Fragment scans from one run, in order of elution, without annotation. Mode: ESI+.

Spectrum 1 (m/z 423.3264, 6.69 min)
109.1016 = 100 | 149.1327 = 98 | 95.0861 = 91 | 189.1639 = 91 | 121.1014 = 87 | 107.0860 = 75 | 207.1745 = 72 | 119.0859 = 66 | 105.0704 = 65 | 233.1537 = 65 | 133.1014 = 57 | 147.1171 = 56 | 187.1483 = 55 | 81.0705 = 54 | 135.1170 = 53 | 123.1171 = 48 | 161.1327 = 46 | 175.1484 = 42 | 69.0705 = 41 | 163.1482 = 38 | 145.1010 = 38 | 93.0705 = 36

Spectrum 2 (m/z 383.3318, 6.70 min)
95.0861 = 100 | 111.0809 = 85 | 109.1017 = 72 | 121.1016 = 51 | 107.0860 = 49 | 81.0705 = 46 | 165.1277 = 40 | 119.0859 = 39 | 383.3318 = 36 | 147.1171 = 34 | 123.1172 = 33 | 135.1171 = 31 | 161.1327 = 30 | 133.1015 = 27 | 93.0704 = 25 | 137.0963 = 25 | 177.1640 = 21 | 159.1170 = 21 | 149.1327 = 21 | 105.0704 = 20 | 205.1592 = 20 | 85.0655 = 19

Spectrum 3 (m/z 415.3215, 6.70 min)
95.0860 = 100 | 109.1015 = 73 | 121.1014 = 66 | 135.1169 = 61 | 191.1430 = 60 | 111.0807 = 53 | 107.0859 = 53 | 173.1325 = 48 | 147.1169 = 48 | 149.1326 = 47 | 81.0704 = 46 | 119.0859 = 45 | 133.1014 = 44 | 161.1326 = 44 | 159.1170 = 43 | 177.1275 = 41 | 189.1638 = 31 | 163.1481 = 30 | 205.1589 = 29 | 123.1170 = 28 | 93.0704 = 28 | 64.0303 = 26

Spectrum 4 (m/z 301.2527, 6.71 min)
301.2523 = 100 | 111.0807 = 84 | 95.0860 = 68 | 149.0961 = 65 | 119.0858 = 59 | 133.1013 = 58 | 109.1015 = 52 | 137.0961 = 49 | 203.1795 = 43 | 201.1637 = 36 | 81.0704 = 33 | 121.1013 = 30 | 107.0859 = 29 | 161.1324 = 27 | 147.1168 = 27 | 163.1117 = 27 | 123.1170 = 26 | 159.1167 = 25 | 145.1013 = 22 | 135.1169 = 21 | 187.1483 = 21 | 173.1325 = 20

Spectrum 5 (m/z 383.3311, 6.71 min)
95.0860 = 100 | 111.0808 = 77 | 109.1015 = 67 | 107.0859 = 51 | 81.0704 = 48 | 121.1014 = 45 | 165.1275 = 45 | 119.0858 = 37 | 147.1169 = 31 | 123.1171 = 30 | 133.1013 = 29 | 135.1170 = 29 | 161.1325 = 22 | 93.0704 = 22 | 383.3310 = 22 | 137.0962 = 21 | 105.0703 = 20 | 71.0498 = 19 | 85.0653 = 18 | 175.1482 = 18 | 149.1327 = 18 | 69.0705 = 17

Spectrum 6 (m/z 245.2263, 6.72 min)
149.1325 = 100 | 245.2262 = 70 | 163.1481 = 65 | 97.1016 = 56 | 175.1481 = 48 | 189.1637 = 47 | 135.1169 = 46 | 81.0704 = 40 | 109.1014 = 37 | 95.0860 = 34 | 107.0859 = 31 | 121.1014 = 27 | 69.0705 = 23 | 123.1170 = 22 | 93.0703 = 18 | 161.1325 = 17 | 55.0549 = 13 | 83.0860 = 13 | 147.1168 = 11 | 133.1012 = 11 | 119.0858 = 9 | 203.1793 = 7

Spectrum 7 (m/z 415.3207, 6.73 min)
109.1016 = 100 | 95.0860 = 75 | 135.1170 = 73 | 195.1381 = 62 | 121.1015 = 51 | 107.0859 = 50 | 177.1275 = 50 | 99.0809 = 50 | 123.1171 = 45 | 133.1013 = 37 | 81.0705 = 36 | 147.1170 = 35 | 149.1326 = 28 | 151.1119 = 25 | 93.0704 = 24 | 161.1326 = 22 | 153.1274 = 21 | 119.0859 = 21 | 69.0705 = 21 | 159.1170 = 20 | 163.1483 = 18 | 191.1432 = 18

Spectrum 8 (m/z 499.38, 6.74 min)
95.0862 = 100 | 107.0861 = 90 | 121.1017 = 86 | 109.1017 = 83 | 135.1172 = 72 | 133.1015 = 66 | 201.1644 = 64 | 147.1172 = 64 | 119.0860 = 61 | 81.0706 = 61 | 159.1173 = 54 | 161.1326 = 46 | 145.1017 = 42 | 189.1644 = 40 | 175.1485 = 40 | 187.1484 = 39 | 173.1332 = 37 | 93.0706 = 37 | 123.1173 = 36 | 69.0707 = 36 | 215.1795 = 34 | 149.1329 = 33

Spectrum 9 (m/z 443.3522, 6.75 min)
95.0860 = 100 | 109.1015 = 74 | 81.0705 = 70 | 107.0859 = 68 | 121.1014 = 60 | 135.1170 = 52 | 133.1014 = 43 | 147.1169 = 42 | 123.1171 = 41 | 119.0858 = 38 | 161.1325 = 37 | 149.1325 = 36 | 85.0654 = 35 | 93.0704 = 31 | 175.1483 = 30 | 69.0706 = 28 | 159.1168 = 27 | 83.0862 = 26 | 173.1326 = 24 | 163.1481 = 22 | 187.1482 = 22 | 201.1641 = 21

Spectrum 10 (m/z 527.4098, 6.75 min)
95.0860 = 100 | 121.1014 = 94 | 109.1015 = 91 | 135.1169 = 81 | 107.0859 = 77 | 147.1169 = 59 | 133.1013 = 57 | 119.0858 = 52 | 81.0704 = 49 | 149.1326 = 48 | 123.1171 = 47 | 161.1325 = 43 | 69.0705 = 37 | 177.1641 = 36 | 175.1480 = 33 | 163.1482 = 32 | 93.0704 = 30 | 83.0861 = 30 | 189.1635 = 28 | 203.1800 = 27 | 159.1168 = 27 | 105.0700 = 23

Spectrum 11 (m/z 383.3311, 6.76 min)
95.0860 = 100 | 109.1016 = 69 | 107.0859 = 59 | 121.1015 = 59 | 111.0808 = 58 | 81.0704 = 55 | 119.0858 = 44 | 147.1170 = 40 | 133.1014 = 40 | 135.1170 = 39 | 383.3325 = 36 | 123.1171 = 35 | 161.1327 = 35 | 165.1274 = 32 | 93.0704 = 28 | 149.1327 = 27 | 175.1484 = 27 | 201.1636 = 27 | 159.1170 = 25 | 105.0703 = 25 | 69.0705 = 25 | 163.1479 = 21

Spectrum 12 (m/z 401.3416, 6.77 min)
95.0860 = 100 | 111.0808 = 96 | 109.1015 = 80 | 107.0859 = 59 | 121.1014 = 57 | 165.1275 = 51 | 119.0858 = 47 | 81.0704 = 47 | 133.1013 = 46 | 147.1169 = 43 | 135.1169 = 41 | 161.1325 = 33 | 93.0704 = 29 | 123.1170 = 28 | 105.0702 = 24 | 149.1326 = 21 | 85.0653 = 20 | 179.1432 = 19 | 159.1169 = 18 | 69.0705 = 17 | 175.1482 = 17 | 71.0498 = 16

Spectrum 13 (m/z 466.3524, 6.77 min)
95.0860 = 100 | 121.1014 = 86 | 111.0807 = 77 | 109.1015 = 69 | 149.1325 = 67 | 107.0859 = 59 | 81.0704 = 56 | 123.1169 = 50 | 135.1171 = 44 | 161.1322 = 38 | 133.1011 = 38 | 69.0705 = 35 | 147.1167 = 35 | 175.1480 = 34 | 119.0857 = 32 | 93.0703 = 29 | 159.1166 = 26 | 163.1479 = 24 | 189.1638 = 20 | 105.0703 = 20 | 145.1012 = 20 | 83.0861 = 19

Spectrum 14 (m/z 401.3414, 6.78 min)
111.0806 = 100 | 95.0859 = 99 | 109.1014 = 76 | 121.1013 = 54 | 107.0858 = 52 | 165.1273 = 47 | 81.0704 = 44 | 119.0857 = 41 | 147.1167 = 41 | 133.1012 = 39 | 135.1168 = 34 | 93.0703 = 31 | 161.1324 = 27 | 123.1169 = 26 | 85.0652 = 23 | 105.0702 = 23 | 149.1324 = 20 | 179.1430 = 18 | 69.0705 = 17 | 175.1481 = 16 | 67.0548 = 16 | 159.1167 = 14

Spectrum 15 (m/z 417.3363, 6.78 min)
95.0859 = 100 | 109.1014 = 91 | 111.0806 = 83 | 107.0858 = 76 | 81.0703 = 60 | 121.1013 = 58 | 135.1169 = 48 | 165.1275 = 48 | 133.1012 = 46 | 93.0703 = 45 | 119.0857 = 42 | 147.1167 = 41 | 123.1169 = 41 | 105.0702 = 33 | 161.1324 = 26 | 99.0808 = 23 | 149.1323 = 22 | 179.1428 = 22 | 63.9428 = 22 | 85.0654 = 21 | 67.0549 = 20 | 69.0705 = 20

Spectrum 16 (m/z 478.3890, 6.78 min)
111.0807 = 100 | 95.0859 = 58 | 109.1014 = 44 | 165.1273 = 33 | 63.9300 = 31 | 107.0858 = 29 | 121.1013 = 29 | 81.0703 = 25 | 203.1794 = 22 | 133.1011 = 22 | 135.1165 = 22 | 161.1324 = 20 | 147.1168 = 20 | 119.0856 = 20 | 93.0702 = 18 | 123.1169 = 17 | 149.1320 = 16 | 85.0654 = 16 | 383.3313 = 16 | 179.1438 = 15 | 163.1477 = 13 | 145.1013 = 11

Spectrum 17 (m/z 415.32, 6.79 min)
109.1014 = 100 | 95.0859 = 80 | 121.1013 = 65 | 133.1012 = 50 | 107.0858 = 45 | 135.1167 = 43 | 119.0857 = 40 | 81.0704 = 38 | 147.1168 = 35 | 123.1169 = 28 | 149.1324 = 28 | 161.1326 = 27 | 93.0702 = 25 | 63.8959 = 24 | 159.1168 = 24 | 189.1635 = 23 | 127.1119 = 22 | 201.1634 = 20 | 69.0705 = 20 | 177.1639 = 19 | 175.1478 = 18 | 173.1323 = 18

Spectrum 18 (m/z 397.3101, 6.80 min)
95.0862 = 100 | 133.1015 = 83 | 121.1017 = 79 | 107.0861 = 70 | 109.1017 = 64 | 147.1172 = 60 | 135.1173 = 56 | 119.0861 = 51 | 159.1173 = 49 | 189.1642 = 47 | 81.0706 = 42 | 161.1327 = 42 | 201.1642 = 36 | 397.3126 = 35 | 203.1800 = 34 | 145.1014 = 34 | 175.1485 = 33 | 173.1332 = 32 | 125.0965 = 32 | 163.1482 = 29 | 93.0706 = 28 | 187.1486 = 28

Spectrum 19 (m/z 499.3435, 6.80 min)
121.0629 = 100 | 180.0761 = 89 | 383.2563 = 53 | 397.2721 = 27 | 256.1802 = 26 | 137.0577 = 23 | 384.2622 = 17 | 93.0317 = 14 | 123.0420 = 11 | 499.3385 = 11 | 369.2409 = 10 | 131.0471 = 8 | 193.0841 = 8 | 441.2980 = 7 | 284.2107 = 6 | 64.0796 = 6 | 194.0917 = 5 | 269.1887 = 5 | 297.2188 = 5 | 259.1311 = 5 | 95.0862 = 5 | 109.1020 = 4

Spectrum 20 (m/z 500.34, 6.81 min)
121.0624 = 100 | 180.0754 = 84 | 383.2549 = 42 | 384.2595 = 24 | 397.2705 = 23 | 137.0571 = 22 | 256.1792 = 18 | 93.0313 = 16 | 123.0417 = 13 | 181.0789 = 11 | 122.0656 = 10 | 369.2394 = 9 | 398.2736 = 9 | 131.0465 = 7 | 193.0833 = 7 | 441.2966 = 6 | 95.0857 = 6 | 257.1824 = 6 | 269.1876 = 5 | 259.1294 = 5 | 109.1013 = 5 | 121.1012 = 5

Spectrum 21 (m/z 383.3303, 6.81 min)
95.0861 = 100 | 109.1016 = 84 | 107.0860 = 74 | 121.1016 = 68 | 81.0705 = 66 | 383.3326 = 65 | 135.1171 = 54 | 119.0859 = 46 | 111.0809 = 44 | 123.1171 = 44 | 133.1014 = 43 | 93.0705 = 42 | 165.1276 = 42 | 147.1171 = 38 | 159.1171 = 37 | 149.1329 = 35 | 161.1326 = 32 | 145.1015 = 30 | 69.0706 = 28 | 85.0655 = 26 | 67.0550 = 25 | 175.1483 = 24

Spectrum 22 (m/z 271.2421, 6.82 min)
271.2421 = 100 | 109.1016 = 83 | 95.0860 = 49 | 161.1328 = 47 | 163.1483 = 46 | 149.1326 = 44 | 175.1482 = 35 | 121.1014 = 31 | 81.0705 = 31 | 201.1639 = 29 | 107.0859 = 29 | 123.1171 = 28 | 215.1796 = 28 | 147.1169 = 27 | 69.0706 = 21 | 133.1012 = 20 | 187.1483 = 19 | 189.1637 = 19 | 119.0858 = 18 | 135.1170 = 17 | 159.1168 = 16 | 173.1327 = 16

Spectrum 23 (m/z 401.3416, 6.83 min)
95.0859 = 100 | 109.1015 = 79 | 111.0807 = 71 | 121.1015 = 64 | 107.0858 = 62 | 81.0704 = 52 | 135.1169 = 50 | 119.0858 = 49 | 133.1013 = 46 | 147.1168 = 45 | 123.1170 = 36 | 161.1324 = 34 | 165.1275 = 33 | 93.0702 = 31 | 149.1327 = 24 | 175.1478 = 24 | 105.0702 = 22 | 159.1164 = 20 | 85.0653 = 19 | 69.0706 = 19 | 201.1638 = 16 | 173.1322 = 16

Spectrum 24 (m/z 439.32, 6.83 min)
95.0859 = 100 | 137.1325 = 75 | 217.1587 = 70 | 81.0704 = 68 | 109.1015 = 68 | 123.1171 = 44 | 107.0858 = 44 | 133.1013 = 35 | 121.1014 = 35 | 147.1169 = 32 | 119.0858 = 29 | 69.0705 = 28 | 63.9568 = 26 | 189.1637 = 26 | 187.1479 = 24 | 135.1167 = 24 | 205.1586 = 24 | 159.1169 = 23 | 161.1325 = 22 | 149.1324 = 21 | 439.3241 = 19 | 175.1481 = 19

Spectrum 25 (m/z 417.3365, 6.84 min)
95.0861 = 100 | 111.0809 = 99 | 109.1015 = 70 | 85.0654 = 70 | 121.1015 = 63 | 107.0860 = 54 | 165.1275 = 53 | 119.0859 = 48 | 81.0705 = 47 | 135.1169 = 37 | 93.0705 = 36 | 105.0705 = 35 | 147.1173 = 34 | 133.1015 = 34 | 161.1327 = 31 | 123.1170 = 22 | 179.1430 = 20 | 159.1171 = 20 | 97.0653 = 19 | 149.1331 = 18 | 67.0549 = 18 | 69.0706 = 18

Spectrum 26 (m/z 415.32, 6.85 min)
95.0860 = 100 | 109.1016 = 83 | 121.1014 = 80 | 107.0859 = 65 | 135.1171 = 62 | 133.1013 = 61 | 81.0705 = 61 | 119.0858 = 56 | 147.1171 = 55 | 123.1171 = 42 | 149.1326 = 40 | 163.1118 = 37 | 161.1325 = 37 | 85.0654 = 37 | 63.9331 = 36 | 93.0704 = 35 | 159.1170 = 33 | 189.1641 = 30 | 173.1327 = 30 | 69.0705 = 28 | 383.2948 = 27 | 175.1484 = 27

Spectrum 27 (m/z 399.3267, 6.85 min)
111.0808 = 100 | 95.0860 = 77 | 119.0858 = 71 | 161.1325 = 67 | 107.0859 = 57 | 105.0703 = 53 | 165.1275 = 52 | 81.0704 = 48 | 121.1014 = 47 | 109.1015 = 47 | 179.1431 = 47 | 133.1013 = 46 | 93.0704 = 40 | 159.1169 = 35 | 135.1170 = 33 | 147.1169 = 31 | 145.1012 = 28 | 173.1326 = 25 | 149.1327 = 22 | 175.1483 = 21 | 85.0653 = 20 | 123.1171 = 18

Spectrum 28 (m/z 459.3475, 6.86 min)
95.0861 = 100 | 111.0809 = 79 | 81.0705 = 68 | 133.1014 = 59 | 109.1016 = 58 | 161.1326 = 58 | 107.0861 = 58 | 119.0858 = 57 | 121.1016 = 53 | 105.0703 = 43 | 135.1170 = 42 | 93.0704 = 41 | 147.1171 = 33 | 85.0655 = 31 | 145.1015 = 31 | 205.1591 = 30 | 123.1172 = 30 | 69.0706 = 29 | 149.0965 = 29 | 159.1173 = 29 | 149.1327 = 28 | 165.1277 = 27

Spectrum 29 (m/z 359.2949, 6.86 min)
111.0809 = 100 | 95.0861 = 67 | 81.0705 = 41 | 107.0861 = 40 | 161.1327 = 39 | 109.1016 = 39 | 121.1016 = 38 | 119.0859 = 35 | 343.9845 = 34 | 105.0703 = 27 | 135.1170 = 26 | 93.0704 = 25 | 133.1015 = 24 | 149.1328 = 24 | 85.0655 = 22 | 165.1278 = 20 | 163.1484 = 18 | 123.1171 = 18 | 147.1171 = 15 | 173.1326 = 14 | 71.0499 = 14 | 175.1482 = 13

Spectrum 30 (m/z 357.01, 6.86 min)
357.0110 = 100 | 341.9875 = 39 | 340.9939 = 6 | 342.9904 = 3 | 268.9953 = 1 | 313.9925 = 1 | 324.9848 = 1

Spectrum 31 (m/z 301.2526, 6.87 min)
301.2526 = 100 | 111.0808 = 70 | 149.0962 = 68 | 95.0860 = 56 | 137.0962 = 49 | 109.1015 = 43 | 119.0857 = 42 | 133.1013 = 41 | 203.1794 = 34 | 163.1118 = 34 | 201.1637 = 33 | 147.1169 = 27 | 81.0704 = 24 | 107.0860 = 23 | 121.1015 = 22 | 159.1168 = 21 | 145.1012 = 20 | 123.1170 = 18 | 191.1431 = 18 | 161.1322 = 17 | 187.1480 = 17 | 135.1169 = 16

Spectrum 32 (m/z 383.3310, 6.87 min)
95.0859 = 100 | 111.0807 = 82 | 109.1015 = 71 | 107.0858 = 53 | 121.1015 = 50 | 81.0704 = 43 | 383.3316 = 42 | 165.1275 = 42 | 119.0858 = 37 | 123.1170 = 34 | 147.1168 = 33 | 135.1169 = 33 | 133.1013 = 32 | 177.1638 = 27 | 161.1326 = 27 | 105.0702 = 23 | 149.1325 = 23 | 93.0703 = 23 | 137.0961 = 22 | 205.1587 = 21 | 159.1167 = 21 | 163.1483 = 20

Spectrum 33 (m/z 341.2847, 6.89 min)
341.2854 = 100 | 95.0860 = 62 | 81.0705 = 40 | 109.1015 = 39 | 107.0859 = 39 | 121.1015 = 36 | 119.0858 = 31 | 161.1327 = 31 | 133.1012 = 29 | 147.1170 = 28 | 159.1169 = 28 | 93.0704 = 27 | 175.1483 = 27 | 135.1171 = 27 | 165.1275 = 25 | 173.1326 = 23 | 149.1326 = 23 | 145.1012 = 23 | 105.0702 = 22 | 111.0809 = 20 | 85.0653 = 19 | 123.1171 = 18

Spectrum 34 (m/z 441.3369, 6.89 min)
95.0860 = 100 | 107.0860 = 60 | 109.1015 = 59 | 133.1013 = 55 | 81.0705 = 53 | 121.1014 = 49 | 119.0858 = 42 | 159.1170 = 38 | 93.0704 = 38 | 189.1639 = 36 | 147.1169 = 35 | 173.1326 = 34 | 135.1169 = 33 | 161.1326 = 31 | 201.1638 = 30 | 123.1172 = 30 | 175.1482 = 29 | 145.1013 = 28 | 105.0702 = 24 | 149.1325 = 22 | 69.0705 = 22 | 131.0858 = 21

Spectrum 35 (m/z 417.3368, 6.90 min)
111.0810 = 100 | 95.0861 = 75 | 109.1017 = 50 | 121.1017 = 44 | 107.0862 = 44 | 119.0860 = 41 | 81.0706 = 36 | 165.1278 = 31 | 135.1173 = 30 | 93.0705 = 29 | 147.1175 = 28 | 161.1326 = 28 | 133.1014 = 27 | 105.0705 = 27 | 149.1328 = 22 | 123.1175 = 21 | 85.0655 = 20 | 179.1437 = 17 | 83.0862 = 16 | 71.0501 = 16 | 69.0707 = 14 | 173.1329 = 14

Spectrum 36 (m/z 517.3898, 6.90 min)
95.0862 = 100 | 107.0861 = 70 | 109.1017 = 67 | 121.1018 = 65 | 81.0706 = 64 | 119.0860 = 58 | 133.1015 = 51 | 135.1171 = 44 | 161.1326 = 41 | 147.1173 = 40 | 93.0706 = 37 | 69.0707 = 35 | 105.0705 = 34 | 97.0654 = 30 | 123.1172 = 28 | 149.1325 = 28 | 173.1333 = 26 | 159.1172 = 26 | 83.0861 = 24 | 145.1016 = 24 | 67.0550 = 21 | 175.1478 = 18

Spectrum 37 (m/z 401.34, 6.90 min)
95.0862 = 100 | 111.0810 = 93 | 109.1018 = 76 | 121.1017 = 58 | 107.0861 = 55 | 81.0706 = 52 | 165.1279 = 45 | 135.1173 = 43 | 119.0860 = 43 | 147.1172 = 41 | 133.1016 = 39 | 161.1329 = 34 | 93.0706 = 33 | 123.1174 = 30 | 85.0655 = 27 | 149.1329 = 27 | 105.0706 = 22 | 159.1173 = 18 | 175.1485 = 18 | 69.0707 = 18 | 179.1433 = 17 | 67.0551 = 16

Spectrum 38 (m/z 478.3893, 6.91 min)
111.0808 = 100 | 95.0860 = 66 | 109.1015 = 49 | 165.1276 = 39 | 107.0859 = 38 | 121.1015 = 37 | 81.0704 = 32 | 135.1170 = 28 | 147.1171 = 26 | 383.3325 = 23 | 123.1171 = 23 | 119.0862 = 22 | 133.1014 = 22 | 161.1322 = 22 | 203.1793 = 21 | 177.1634 = 19 | 179.1428 = 19 | 149.1323 = 17 | 93.0704 = 16 | 85.0653 = 15 | 163.1487 = 13 | 137.0962 = 13

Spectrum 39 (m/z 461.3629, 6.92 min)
109.1016 = 100 | 95.0860 = 88 | 135.1170 = 58 | 121.1015 = 57 | 133.1014 = 56 | 99.0809 = 54 | 123.1170 = 52 | 107.0860 = 47 | 81.0705 = 38 | 147.1169 = 36 | 111.0809 = 29 | 119.0859 = 29 | 149.1326 = 28 | 69.0706 = 26 | 203.1795 = 26 | 161.1327 = 25 | 93.0703 = 23 | 83.0862 = 22 | 85.0654 = 21 | 177.1639 = 21 | 153.1275 = 21 | 179.1431 = 18

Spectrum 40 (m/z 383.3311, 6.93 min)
95.0862 = 100 | 109.1018 = 93 | 81.0706 = 66 | 107.0861 = 65 | 383.3319 = 62 | 111.0810 = 62 | 121.1017 = 61 | 165.1279 = 55 | 135.1172 = 48 | 119.0861 = 45 | 147.1172 = 44 | 133.1016 = 43 | 137.0964 = 39 | 123.1173 = 38 | 93.0706 = 36 | 159.1172 = 35 | 69.0707 = 33 | 161.1329 = 33 | 149.1331 = 30 | 123.0810 = 27 | 173.1329 = 26 | 85.0655 = 24

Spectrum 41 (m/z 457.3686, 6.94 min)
95.0863 = 100 | 149.1330 = 94 | 121.1016 = 87 | 177.1644 = 81 | 107.0862 = 80 | 251.2013 = 75 | 195.1750 = 73 | 109.1018 = 69 | 123.1173 = 69 | 119.0861 = 68 | 201.1645 = 68 | 159.1172 = 58 | 167.1436 = 54 | 81.0706 = 48 | 133.1016 = 47 | 233.1903 = 45 | 147.1174 = 45 | 93.0705 = 44 | 161.1329 = 44 | 135.1173 = 42 | 215.1801 = 42 | 63.9305 = 41

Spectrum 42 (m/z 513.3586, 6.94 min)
175.1484 = 100 | 189.1641 = 43 | 135.1170 = 31 | 191.1801 = 30 | 95.0862 = 29 | 119.0859 = 29 | 195.1378 = 26 | 109.1018 = 25 | 107.0858 = 23 | 121.1016 = 21 | 133.1017 = 20 | 203.1438 = 19 | 161.1330 = 18 | 147.1170 = 17 | 203.1799 = 16 | 93.0706 = 14 | 163.1485 = 13 | 123.1172 = 12 | 187.1486 = 12 | 159.1167 = 12 | 69.0706 = 11 | 177.1638 = 11

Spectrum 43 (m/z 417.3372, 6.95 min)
111.0808 = 100 | 95.0860 = 89 | 107.0860 = 62 | 109.1016 = 62 | 165.1275 = 58 | 119.0858 = 49 | 81.0705 = 48 | 121.1015 = 46 | 93.0704 = 45 | 133.1014 = 39 | 105.0703 = 35 | 147.1170 = 32 | 135.1170 = 27 | 123.1170 = 23 | 161.1326 = 23 | 67.0549 = 22 | 179.1431 = 20 | 85.0654 = 19 | 71.0498 = 18 | 69.0706 = 17 | 97.0653 = 16 | 55.0186 = 14

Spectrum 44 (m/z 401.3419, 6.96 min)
95.0860 = 100 | 111.0809 = 83 | 109.1016 = 71 | 121.1015 = 55 | 107.0860 = 55 | 133.1015 = 48 | 81.0706 = 45 | 119.0859 = 43 | 147.1169 = 38 | 161.1328 = 38 | 165.1278 = 37 | 135.1170 = 35 | 123.1174 = 29 | 93.0704 = 26 | 203.1796 = 24 | 105.0703 = 23 | 69.0706 = 22 | 149.1326 = 22 | 85.0653 = 22 | 63.9148 = 20 | 175.1484 = 18 | 145.1011 = 17

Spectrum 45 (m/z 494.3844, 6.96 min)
111.0809 = 100 | 95.0861 = 55 | 107.0860 = 44 | 109.1017 = 41 | 119.0857 = 37 | 121.1015 = 33 | 81.0705 = 31 | 165.1276 = 30 | 133.1016 = 28 | 64.0224 = 25 | 179.1431 = 25 | 93.0705 = 25 | 161.1322 = 20 | 123.1171 = 19 | 135.1168 = 19 | 147.1167 = 18 | 85.0654 = 17 | 105.0702 = 16 | 69.0704 = 13 | 71.0497 = 13 | 181.0475 = 13 | 64.0185 = 12

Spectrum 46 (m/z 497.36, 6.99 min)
229.1957 = 100 | 95.0862 = 57 | 497.3571 = 53 | 119.0860 = 52 | 121.1018 = 50 | 109.1017 = 48 | 133.1016 = 45 | 135.1173 = 45 | 107.0862 = 43 | 201.1645 = 37 | 173.1329 = 36 | 255.2116 = 36 | 187.1487 = 36 | 159.1174 = 34 | 147.1170 = 32 | 145.1017 = 30 | 81.0706 = 29 | 123.1173 = 28 | 161.1329 = 28 | 189.1647 = 23 | 465.3366 = 22 | 175.1487 = 20

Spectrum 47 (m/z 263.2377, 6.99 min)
81.0707 = 100 | 95.0862 = 92 | 67.0551 = 67 | 109.1018 = 59 | 123.1174 = 27 | 263.2376 = 23 | 93.0706 = 23 | 83.0863 = 22 | 69.0707 = 21 | 121.1018 = 20 | 133.1017 = 20 | 245.2269 = 20 | 107.0861 = 18 | 147.1173 = 17 | 161.1330 = 16 | 135.1173 = 15 | 57.0708 = 15 | 119.0861 = 14 | 91.0550 = 12 | 55.0551 = 11 | 79.0550 = 11 | 105.0705 = 11

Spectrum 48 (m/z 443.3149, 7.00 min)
95.0863 = 100 | 137.1330 = 69 | 121.1018 = 65 | 109.1018 = 64 | 81.0707 = 59 | 123.1174 = 57 | 135.1173 = 47 | 107.0863 = 45 | 133.1017 = 43 | 425.3063 = 37 | 69.0708 = 35 | 149.1330 = 31 | 147.1172 = 31 | 161.1329 = 29 | 171.1025 = 28 | 243.2124 = 28 | 119.0861 = 25 | 305.1751 = 22 | 83.0863 = 22 | 173.1329 = 22 | 125.0965 = 19 | 159.1174 = 18

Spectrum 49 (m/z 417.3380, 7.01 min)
95.0863 = 100 | 111.0811 = 99 | 107.0862 = 68 | 109.1018 = 61 | 81.0706 = 56 | 165.1280 = 54 | 121.1018 = 49 | 93.0706 = 48 | 119.0862 = 47 | 133.1017 = 40 | 147.1174 = 34 | 105.0706 = 33 | 135.1173 = 32 | 63.9963 = 30 | 97.0655 = 29 | 161.1330 = 29 | 123.1177 = 28 | 67.0551 = 26 | 179.1436 = 25 | 71.0500 = 25 | 85.0657 = 23 | 69.0707 = 22

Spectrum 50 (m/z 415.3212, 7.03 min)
109.1015 = 100 | 95.0860 = 89 | 121.1014 = 64 | 107.0860 = 53 | 135.1170 = 48 | 81.0705 = 48 | 123.1171 = 48 | 149.1327 = 37 | 119.0858 = 30 | 89.0603 = 30 | 85.0654 = 29 | 69.0705 = 28 | 133.1013 = 27 | 161.1326 = 26 | 147.1170 = 25 | 111.0807 = 25 | 163.1119 = 22 | 93.0704 = 22 | 83.0861 = 21 | 145.1014 = 20 | 163.1482 = 19 | 105.0703 = 17

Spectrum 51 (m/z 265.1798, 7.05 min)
205.1587 = 100 | 187.1480 = 47 | 163.1481 = 43 | 247.1689 = 33 | 219.1743 = 28 | 161.1325 = 26 | 265.1791 = 24 | 229.1586 = 21 | 109.1014 = 19 | 119.0858 = 19 | 93.0703 = 19 | 95.0859 = 15 | 81.0704 = 14 | 201.1636 = 12 | 151.1121 = 12 | 121.1016 = 12 | 69.0704 = 11 | 97.0652 = 10 | 99.0808 = 10 | 133.1013 = 9 | 83.0859 = 9 | 145.1010 = 9

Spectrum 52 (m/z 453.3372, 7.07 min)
205.1588 = 100 | 229.1588 = 87 | 233.1536 = 62 | 215.1429 = 39 | 163.1118 = 39 | 435.3267 = 33 | 109.1016 = 26 | 247.1690 = 26 | 95.0860 = 25 | 175.1121 = 23 | 133.1012 = 20 | 107.0860 = 19 | 121.1012 = 19 | 187.1479 = 19 | 63.9783 = 16 | 119.0858 = 15 | 135.1169 = 14 | 147.1168 = 14 | 139.0758 = 13 | 81.0705 = 12 | 161.1322 = 12 | 189.1634 = 11

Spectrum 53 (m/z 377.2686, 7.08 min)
93.0704 = 100 | 81.0705 = 93 | 95.0860 = 84 | 67.0550 = 74 | 107.0860 = 72 | 121.1015 = 72 | 79.0548 = 65 | 135.1170 = 64 | 109.1016 = 42 | 119.0859 = 33 | 149.1326 = 33 | 133.1013 = 33 | 131.0858 = 29 | 261.2215 = 28 | 105.0702 = 26 | 89.0603 = 25 | 91.0548 = 24 | 145.1014 = 23 | 147.1169 = 23 | 173.1329 = 22 | 69.0706 = 21 | 161.1327 = 21

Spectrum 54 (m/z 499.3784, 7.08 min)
95.0860 = 100 | 109.1016 = 78 | 121.1015 = 66 | 107.0859 = 64 | 147.1170 = 57 | 135.1170 = 57 | 133.1014 = 53 | 81.0705 = 51 | 499.3825 = 48 | 119.0859 = 45 | 123.1173 = 39 | 93.0703 = 39 | 161.1326 = 37 | 467.3138 = 35 | 159.1169 = 31 | 63.9299 = 30 | 69.0706 = 30 | 105.0703 = 29 | 189.1638 = 29 | 149.1325 = 28 | 201.1641 = 28 | 145.1013 = 26

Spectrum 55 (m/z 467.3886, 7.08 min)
95.0860 = 100 | 109.1016 = 81 | 121.1015 = 72 | 69.0705 = 69 | 81.0705 = 62 | 107.0860 = 61 | 135.1169 = 58 | 147.1169 = 53 | 133.1013 = 44 | 119.0858 = 44 | 123.1171 = 43 | 149.1325 = 41 | 83.0862 = 36 | 159.1169 = 34 | 161.1326 = 33 | 203.1796 = 30 | 93.0704 = 29 | 175.1483 = 27 | 145.1014 = 26 | 173.1322 = 26 | 105.0702 = 24 | 55.0550 = 23

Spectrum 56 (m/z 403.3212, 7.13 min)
95.0861 = 100 | 111.0809 = 97 | 163.1483 = 75 | 107.0860 = 67 | 121.1016 = 66 | 81.0705 = 61 | 109.1016 = 55 | 135.1170 = 45 | 93.0704 = 31 | 165.1276 = 30 | 119.0859 = 29 | 149.1327 = 28 | 123.1171 = 28 | 133.1014 = 22 | 175.1483 = 21 | 147.1169 = 21 | 69.0706 = 19 | 161.1326 = 18 | 179.1433 = 18 | 85.0655 = 16 | 71.0499 = 15 | 105.0703 = 14

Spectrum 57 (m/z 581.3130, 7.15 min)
437.1967 = 100 | 563.3018 = 64 | 545.2913 = 29 | 537.3222 = 29 | 311.0922 = 20 | 465.1915 = 16 | 438.2007 = 11 | 564.3058 = 10 | 57.0708 = 9 | 409.2012 = 6 | 461.1953 = 6 | 419.1857 = 6 | 63.9998 = 5 | 538.3268 = 5 | 546.2950 = 5 | 325.0717 = 4 | 435.1727 = 4 | 339.0870 = 4 | 411.2161 = 4 | 309.1124 = 4 | 95.0860 = 3 | 449.1956 = 3

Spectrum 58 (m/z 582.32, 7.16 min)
437.1968 = 100 | 438.2003 = 51 | 563.3019 = 49 | 564.3053 = 42 | 545.2911 = 26 | 537.3224 = 25 | 311.0920 = 24 | 546.2947 = 21 | 538.3257 = 19 | 465.1914 = 14 | 57.0708 = 14 | 419.1864 = 8 | 466.1960 = 8 | 312.0955 = 7 | 64.0278 = 6 | 461.1948 = 6 | 435.1759 = 6 | 325.0715 = 5 | 409.2010 = 5 | 309.1118 = 5 | 439.2042 = 5 | 565.3091 = 4

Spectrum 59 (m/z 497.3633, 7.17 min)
95.0862 = 100 | 109.1017 = 32 | 133.1016 = 31 | 189.1644 = 30 | 135.1172 = 28 | 497.3659 = 27 | 121.1017 = 24 | 107.0860 = 24 | 479.3528 = 21 | 147.1172 = 20 | 81.0705 = 19 | 187.1487 = 19 | 203.1799 = 18 | 123.1173 = 18 | 119.0861 = 17 | 161.1328 = 15 | 173.1332 = 13 | 201.1639 = 13 | 63.9736 = 13 | 159.1170 = 13 | 149.1327 = 12 | 175.1485 = 11

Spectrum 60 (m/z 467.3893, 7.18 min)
95.0861 = 100 | 109.1017 = 79 | 69.0706 = 74 | 121.1016 = 69 | 81.0706 = 62 | 107.0861 = 59 | 135.1171 = 55 | 147.1171 = 51 | 133.1015 = 44 | 123.1172 = 43 | 161.1328 = 41 | 149.1327 = 37 | 119.0860 = 35 | 159.1171 = 34 | 83.0863 = 32 | 93.0706 = 27 | 145.1014 = 27 | 173.1331 = 25 | 175.1485 = 24 | 105.0704 = 24 | 203.1800 = 23 | 67.0550 = 21

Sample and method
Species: Euphorbiaceae
MS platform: Q-Exactive Plus
Preparation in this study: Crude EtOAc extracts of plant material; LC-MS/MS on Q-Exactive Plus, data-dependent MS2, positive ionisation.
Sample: setting: New Caledonia; extract: ethyl acetate; material: plant crude extract; method: Q-Exactive Plus, ddMS2, positive mode
Title: New Caledonian Euphorbiaceae part2
